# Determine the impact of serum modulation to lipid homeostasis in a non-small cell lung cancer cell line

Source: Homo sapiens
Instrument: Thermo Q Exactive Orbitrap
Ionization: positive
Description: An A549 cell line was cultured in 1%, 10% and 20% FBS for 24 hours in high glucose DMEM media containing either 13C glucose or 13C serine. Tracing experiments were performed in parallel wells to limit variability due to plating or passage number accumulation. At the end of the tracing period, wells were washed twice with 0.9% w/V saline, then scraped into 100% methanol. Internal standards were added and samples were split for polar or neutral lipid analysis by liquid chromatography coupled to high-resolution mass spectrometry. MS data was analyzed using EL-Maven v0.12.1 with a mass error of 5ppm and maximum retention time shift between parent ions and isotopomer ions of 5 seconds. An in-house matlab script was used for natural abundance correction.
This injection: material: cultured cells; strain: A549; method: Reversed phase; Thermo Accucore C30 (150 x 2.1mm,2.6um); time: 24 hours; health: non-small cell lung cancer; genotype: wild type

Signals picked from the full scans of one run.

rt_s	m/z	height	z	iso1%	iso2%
1580	825.772	6.2e4	-	-	-
1580	251.179	6.1e4	-	-	-
1580	426.306	6.6e4	-	-	-
1580	480.244	6.2e4	-	-	-
1581	906.672	7.2e4	-	-	-
1581	631.192	7.2e4	-	-	-
1581	464.130	7.1e4	-	-	-
1581	654.617	2.3e5	1	47	-
1581	745.669	9.2e4	-	-	-
1581	322.294	7.4e4	-	-	-
1582	575.560	7.6e4	-	-	-
1582	383.399	6.0e4	-	-	-
1583	317.211	6.1e4	-	-	-
1583	362.210	6.5e4	-	-	-
1583	566.541	6.1e4	-	-	-
1584	520.395	8.2e4	-	-	-
1584	796.738	6.9e4	-	-	-
1584	925.270	6.8e4	-	-	-
1584	1271.229	6.7e4	-	-	-
1584	340.357	6.6e4	-	-	-
1585	1207.216	6.1e4	-	-	-
1585	668.728	7.1e4	-	-	-
1587	774.693	2.3e5	1	31	-
1587	557.174	6.1e4	-	-	-
1587	515.411	6.5e4	-	-	-
1588	366.285	6.3e4	-	-	-
1588	926.268	6.4e4	-	-	-
1588	543.339	6.3e4	-	-	-
1589	638.627	6.6e4	-	-	-
1589	521.326	6.2e4	-	-	-
1590	984.274	6.8e4	-	-	-
1591	1079.193	6.0e4	-	-	-
1592	1356.321	6.4e4	-	-	-
1592	441.325	6.3e4	-	-	-
1592	334.185	6.3e4	-	-	-
1593	557.174	6.3e4	-	-	-
1593	538.162	6.3e4	-	-	-
1593	587.366	6.3e4	-	-	-
1593	330.208	6.1e4	-	-	-
1595	631.192	6.0e4	-	-	-
